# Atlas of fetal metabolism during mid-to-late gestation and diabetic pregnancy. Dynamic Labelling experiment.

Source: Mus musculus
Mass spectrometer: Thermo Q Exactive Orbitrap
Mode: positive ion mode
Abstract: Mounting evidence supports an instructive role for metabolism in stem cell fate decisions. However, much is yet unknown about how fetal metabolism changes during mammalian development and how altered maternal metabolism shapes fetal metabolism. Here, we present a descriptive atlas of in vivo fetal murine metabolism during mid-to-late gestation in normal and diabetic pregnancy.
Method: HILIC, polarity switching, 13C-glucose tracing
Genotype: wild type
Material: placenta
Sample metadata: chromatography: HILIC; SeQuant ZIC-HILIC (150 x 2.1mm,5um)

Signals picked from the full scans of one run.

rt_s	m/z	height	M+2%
878	382.8451	4.1e3	-
881	202.9334	1.2e4	-
881	378.8740	1.0e4	-
881	366.8721	8.2e3	-
881	360.8634	7.1e3	-
881	444.8467	6.4e3	-
881	466.8280	5.3e3	-
881	265.9178	4.1e3	-
881	306.9065	3.5e3	-
881	81.0452	2.9e3	-
884	186.9117	3.2e4	-
884	266.9141	1.6e4	-
884	300.8967	1.0e4	-
884	159.1683	9.8e3	-
884	400.8559	9.3e3	-
884	128.9480	7.0e3	-
884	422.8381	5.8e3	-
884	115.1231	5.4e3	-
884	472.8354	4.1e3	-
884	550.8111	4.1e3	-
884	152.1069	3.4e3	-
884	140.1068	3.3e3	-
884	204.9127	3.1e3	-
888	218.9485	1.9e4	-
888	296.0509	1.9e4	-
888	357.9888	1.3e4	-
888	317.9963	1.0e4	-
888	238.1794	4.8e3	-
888	288.8960	4.6e3	-
888	488.8095	4.4e3	-
888	594.7739	3.6e3	-
891	95.0608	1.2e5	-
891	362.0224	1.4e4	-
891	362.8969	1.1e4	-
891	423.9603	9.4e3	-
891	322.8786	8.1e3	-
891	402.0149	7.1e3	-
891	463.9528	5.3e3	-
891	572.7915	5.1e3	-
891	90.1111	4.0e3	-
891	123.9644	4.0e3	-
891	332.1847	3.9e3	-
891	278.2016	3.5e3	-
894	226.9040	2.6e4	-
894	266.8964	1.5e4	-
894	240.9301	8.6e3	-
894	112.0759	7.7e3	-
894	467.9865	6.9e3	-
894	529.9240	6.9e3	-
894	388.8512	6.9e3	-
894	79.0197	5.8e3	-
894	412.8687	5.2e3	-
894	262.9122	4.7e3	-
894	157.0858	4.7e3	-
894	172.1693	4.4e3	-
894	204.9224	3.9e3	-
894	445.1188	3.8e3	-
897	290.8835	3.4e4	-
897	482.8213	5.4e3	-
897	284.9198	5.2e3	-
897	183.1379	4.3e3	-
897	644.7682	3.8e3	-
897	133.0971	3.5e3	-
901	180.9638	2.5e4	-
901	378.9042	7.4e3	-
901	652.7645	5.7e3	-
901	507.9787	5.5e3	-
901	294.8728	5.5e3	-
901	573.9504	5.0e3	-
901	306.9017	4.6e3	-
901	334.8733	4.3e3	-
904	316.9044	5.2e3	-
904	588.7855	4.9e3	-
904	137.0248	3.3e3	-
907	119.0856	7.8e3	-
907	608.7754	6.9e3	-
907	272.9146	6.5e3	-
907	352.8991	5.6e3	-
907	393.4430	4.3e3	-
907	157.1222	4.0e3	-
910	88.0761	1.0e5	-
910	356.8551	2.5e4	-
910	396.8478	1.9e4	-
910	332.8680	1.8e4	-
910	398.8396	1.5e4	-
910	112.1164	8.7e3	-
910	202.9457	3.7e3	-
910	334.8647	3.1e3	-
914	292.8753	1.6e4	-
914	462.8191	1.4e4	-
914	446.4249	7.3e3	-
914	112.0759	7.1e3	-
914	438.8321	6.9e3	-
914	102.1281	4.6e3	-
914	484.8942	3.5e3	-
917	502.8115	1.2e4	-
917	73.0847	9.1e3	-
917	504.8036	7.3e3	-
917	404.4337	6.5e3	-
917	162.9532	5.4e3	-
917	478.8379	4.2e3	-
917	510.3973	3.4e3	-
920	286.9276	1.5e4	-
920	418.8710	6.0e3	-
920	584.8013	5.8e3	-
920	610.7683	5.7e3	-
920	215.1638	5.4e3	-
920	544.8004	4.6e3	-
924	112.1085	9.6e3	-
924	448.8496	7.1e3	-
924	484.8422	7.0e3	-
924	498.8296	4.4e3	-
927	466.8413	3.7e4	-
927	654.8278	2.6e4	-
927	625.8007	1.7e4	-
927	581.8369	1.4e4	-
927	968.7747	8.8e3	-
927	908.7448	7.9e3	-
927	647.7815	6.7e3	-
927	500.3283	6.3e3	-
927	250.1775	5.6e3	-
927	857.7375	4.8e3	-
927	206.0891	4.5e3	-
930	592.8015	9.2e4	26
930	530.8277	7.9e4	-
930	636.7918	7.5e4	-
930	614.8098	7.4e4	-
930	508.8458	5.8e4	-
930	541.8185	5.2e4	-
930	698.7918	4.7e4	-
930	405.1986	4.3e4	-
930	698.7645	3.9e4	-
930	804.7571	3.5e4	-
930	316.1876	3.5e4	-
930	742.7559	3.0e4	-
930	667.7918	2.8e4	-
930	603.8190	2.3e4	-
930	709.7833	2.2e4	-
930	928.7566	2.1e4	-
930	760.7919	2.0e4	-
930	711.7557	1.8e4	-
930	870.7013	1.8e4	-
930	729.7919	1.8e4	-
930	420.8660	1.7e4	-
930	625.7838	1.6e4	-
930	738.8100	1.6e4	-
930	762.7654	1.5e4	-
930	128.9462	1.5e4	-
930	751.7744	1.4e4	-
930	718.8013	1.4e4	-
930	954.6845	1.3e4	-
930	689.7729	1.3e4	-
930	848.7198	1.1e4	-
930	795.7365	1.0e4	-
930	753.7459	9.6e3	-
930	678.7690	9.6e3	-
930	990.7568	9.5e3	-
930	749.8010	9.3e3	-
930	466.8554	9.2e3	-
930	802.7813	8.9e3	-
930	707.8100	8.7e3	-
930	950.7382	8.6e3	-
930	833.7828	8.6e3	-
930	822.7401	8.2e3	-
930	572.8209	7.3e3	-
930	216.0660	7.2e3	-
930	800.8092	7.1e3	-
930	462.1451	6.9e3	-
930	657.3019	6.8e3	-
930	274.8941	6.8e3	-
930	169.1334	4.2e3	-
933	212.0326	1.2e5	-
933	658.7735	1.1e5	-
933	318.8994	8.3e4	-
933	424.8635	8.2e4	-
933	402.8816	7.3e4	-
933	166.9747	6.7e4	-
933	208.9383	5.8e4	-
933	592.8277	5.7e4	-
933	720.7738	4.8e4	-
933	764.7375	4.7e4	-
933	676.8100	4.6e4	-
933	782.7741	4.0e4	-
933	499.8274	3.8e4	-
933	252.9278	3.7e4	-
933	314.9020	3.5e4	-
933	570.8461	3.4e4	-
933	605.7919	3.1e4	-
933	140.9713	3.0e4	-
933	486.8632	3.0e4	-
933	296.9176	2.9e4	-
933	252.0247	2.8e4	-
933	561.8278	2.8e4	-
933	826.7379	2.7e4	-
933	656.8011	2.7e4	-
933	583.8096	2.5e4	-
933	519.8383	2.4e4	-
933	358.8918	2.2e4	-
933	194.1146	2.1e4	-
933	906.7747	2.0e4	-
933	844.7740	1.9e4	-
933	413.8593	1.8e4	-
933	645.8097	1.8e4	-
933	550.8365	1.7e4	-
933	813.7741	1.6e4	-
933	822.7925	1.6e4	-
933	464.8820	1.5e4	-
933	393.8635	1.5e4	-
933	477.8457	1.4e4	-
933	256.0585	1.4e4	-
933	354.8945	1.4e4	-
933	771.7837	1.4e4	-
933	866.7575	1.4e4	-
933	773.7555	1.3e4	-
933	824.7650	1.3e4	-
933	793.7653	1.3e4	-
933	632.8462	1.3e4	-
933	572.8038	1.2e4	-
933	815.7471	1.2e4	-
933	897.7554	1.2e4	-
933	910.7218	1.2e4	-
933	623.8283	1.1e4	-
933	888.7389	1.1e4	-
933	835.7562	1.1e4	-
933	932.7018	1.1e4	-
933	716.8281	1.0e4	-
933	884.7913	9.8e3	-
933	886.7635	9.3e3	-
933	846.7460	9.3e3	-
933	548.8639	8.5e3	-
933	678.7798	8.2e3	-
933	398.8846	7.8e3	-
933	375.1883	7.6e3	-
933	791.7911	7.0e3	-
933	447.3468	6.8e3	-
933	497.8549	4.5e3	-
933	81.0259	3.9e3	-
937	435.8545	3.0e4	-
937	128.9601	2.1e4	-
937	687.8006	2.0e4	-
937	634.8194	1.6e4	-
937	740.7838	1.5e4	-
937	700.7658	1.4e4	-
937	877.7458	1.2e4	-
937	539.8456	1.2e4	-
937	665.8189	1.1e4	-
937	837.7257	1.1e4	-
937	855.7648	9.5e3	-
937	866.7237	6.7e3	-
937	606.2924	6.0e3	-
937	256.2629	5.8e3	-
937	930.7285	5.6e3	-
937	340.8923	4.3e3	-
937	279.1006	4.2e3	-
937	206.0667	3.9e3	-
937	81.0452	3.8e3	-
940	228.0062	1.6e4	-
944	84.9117	8.4e4	-
944	356.8551	7.8e4	-
944	568.7834	4.7e4	-
944	86.9091	3.4e4	-
944	295.9986	1.1e4	-
944	182.9486	6.9e3	-
944	140.0705	3.8e3	-
947	266.8651	1.1e5	-
947	184.9197	6.1e4	-
947	146.9254	5.3e4	-
951	200.8936	4.7e4	-
951	284.8370	2.6e4	-
951	133.1010	3.3e3	-
954	78.9562	6.2e4	-
954	164.8974	5.7e3	-
958	216.8674	8.7e4	-
958	354.7790	6.9e4	-
958	332.1613	4.5e4	-
958	398.7688	2.5e4	-
958	536.6807	2.4e4	-
958	356.7771	2.3e4	-
958	218.8656	2.2e4	-
958	492.6908	2.1e4	-
958	560.7250	1.8e4	-
958	636.6365	1.6e4	-
958	176.8815	1.5e4	-
958	798.5929	1.4e4	-
958	576.6347	1.4e4	-
958	538.6792	1.2e4	-
958	176.8655	1.1e4	-
958	140.9174	1.1e4	-
958	391.1618	1.1e4	-
958	500.7227	9.2e3	-
958	260.8572	8.6e3	-
958	112.1083	7.9e3	-
958	360.8128	6.1e3	-
958	156.0419	5.3e3	-
958	556.6561	4.8e3	-
958	185.1172	4.0e3	-
961	370.7530	9.6e4	-
961	198.9225	9.5e4	-
961	316.7847	9.0e4	-
961	138.9193	7.2e4	-
961	180.8712	6.4e4	-
961	414.7427	4.9e4	-
961	276.8309	4.9e4	-
961	234.8393	4.7e4	-
961	452.6986	4.5e4	-
961	372.7512	4.1e4	-
961	421.1724	4.0e4	-
961	514.6989	3.3e4	-
961	376.7869	3.2e4	-
961	552.6545	2.9e4	-
961	576.6987	2.7e4	-
961	614.6540	2.6e4	-
961	160.9667	2.4e4	-
961	416.7406	2.1e4	-
961	590.6104	2.0e4	-
961	454.6967	2.0e4	-
961	438.7227	1.9e4	-
961	516.6971	1.8e4	-
961	232.0400	1.8e4	-
961	508.6647	1.8e4	-
961	676.6542	1.8e4	-
961	652.6103	1.7e4	-
961	616.6522	1.6e4	-
961	714.6095	1.6e4	-
961	592.6086	1.6e4	-
961	554.6524	1.6e4	-
961	578.6970	1.5e4	-
961	278.8290	1.5e4	-
961	476.7427	1.5e4	-
961	736.5929	1.5e4	-
961	200.9208	1.5e4	-
961	94.9330	1.3e4	-
961	277.0942	1.2e4	-
961	318.7828	1.2e4	-
961	814.5679	1.2e4	-
961	752.5676	1.2e4	-
961	654.6084	1.2e4	-
961	172.9191	1.2e4	-
961	288.0061	1.2e4	-
961	378.7846	1.1e4	-
961	98.9261	1.1e4	-
961	716.6095	1.1e4	-
961	774.5478	1.1e4	-
961	678.6524	1.1e4	-
961	776.6099	1.1e4	-
961	510.6623	1.0e4	-
961	816.5647	1.0e4	-
961	638.6352	1.0e4	-
961	400.7668	1.0e4	-
961	836.5481	9.9e3	-
961	660.6799	9.6e3	-
961	674.5925	9.6e3	-
961	210.0890	8.6e3	-
961	299.9463	8.6e3	-
961	690.5654	8.4e3	-
961	544.6670	8.4e3	-
961	800.5908	8.3e3	-
961	712.5476	8.3e3	-
961	460.7685	8.1e3	-
961	478.7406	7.7e3	-
961	525.6892	7.7e3	-
961	776.5472	7.6e3	-
961	714.5439	7.0e3	-
961	854.5193	6.7e3	-
961	898.5471	6.5e3	-
961	790.5204	6.4e3	-
961	80.9543	6.0e3	-
961	630.6012	5.4e3	-
961	662.6787	5.2e3	-
961	302.8089	4.9e3	-
961	254.8644	4.7e3	-
961	594.6448	4.4e3	-
961	812.5017	4.3e3	-
961	136.0868	3.6e3	-
965	436.7247	3.9e4	-
965	574.6363	2.3e4	-
965	498.7249	2.1e4	-
965	598.6804	1.5e4	-
965	494.6893	1.4e4	-
965	700.6351	9.2e3	-
965	545.6666	9.1e3	-
965	600.6787	8.6e3	-
965	738.5915	8.4e3	-
965	351.1306	7.6e3	-
965	676.5897	6.5e3	-
965	900.5446	6.0e3	-
965	351.0981	4.6e3	-
965	505.6794	4.4e3	-
965	266.1511	4.3e3	-
965	206.0891	3.7e3	-
968	720.6177	9.8e3	-
968	478.7152	9.8e3	-
968	758.5740	8.3e3	-
968	660.6164	6.8e3	-
968	562.7228	6.7e3	-
968	722.6154	5.8e3	-
971	338.8052	6.3e4	-
971	420.7507	3.7e4	-
971	542.6892	2.2e4	-
971	558.6627	2.2e4	-
